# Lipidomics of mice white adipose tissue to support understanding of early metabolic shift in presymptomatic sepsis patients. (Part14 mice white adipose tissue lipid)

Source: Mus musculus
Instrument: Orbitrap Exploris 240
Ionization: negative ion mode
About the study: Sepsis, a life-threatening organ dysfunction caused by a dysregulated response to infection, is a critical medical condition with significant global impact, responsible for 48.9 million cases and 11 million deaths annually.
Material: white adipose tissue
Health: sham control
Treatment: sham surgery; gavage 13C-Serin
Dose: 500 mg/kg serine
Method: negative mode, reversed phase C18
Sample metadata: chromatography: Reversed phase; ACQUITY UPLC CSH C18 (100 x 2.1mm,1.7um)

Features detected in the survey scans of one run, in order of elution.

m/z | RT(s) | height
869.554 | 391 | 3.2e5
939.161 | 391 | 2.4e5
512.166 | 391 | 2.1e5
748.408 | 391 | 2.1e5
863.163 | 391 | 1.5e6
864.163 | 391 | 1.3e6
546.189 | 391 | 7.9e5
656.466 | 391 | 3.5e5
809.553 | 391 | 3.0e5
550.182 | 391 | 2.4e5
784.549 | 393 | 8.2e5
461.116 | 393 | 2.2e5
823.062 | 394 | 1.3e6
878.076 | 394 | 1.1e6
750.164 | 394 | 6.4e5
827.101 | 394 | 5.8e5
720.497 | 394 | 4.6e5
763.510 | 394 | 4.2e5
752.160 | 394 | 3.2e5
771.145 | 394 | 3.2e5
816.071 | 394 | 7.2e5
880.075 | 394 | 6.8e5
844.146 | 394 | 6.4e5
707.485 | 394 | 3.8e5
613.130 | 394 | 3.0e5
736.490 | 394 | 2.3e5
897.548 | 395 | 6.9e5
661.109 | 395 | 6.6e5
868.048 | 395 | 6.4e5
568.088 | 395 | 3.4e5
773.145 | 395 | 2.9e5
773.069 | 396 | 1.4e6
749.167 | 396 | 1.3e6
593.203 | 396 | 1.2e6
762.507 | 396 | 8.8e5
879.077 | 396 | 6.5e5
751.161 | 396 | 6.2e5
593.025 | 396 | 6.0e5
663.108 | 396 | 4.3e5
1420.265 | 396 | 3.3e5
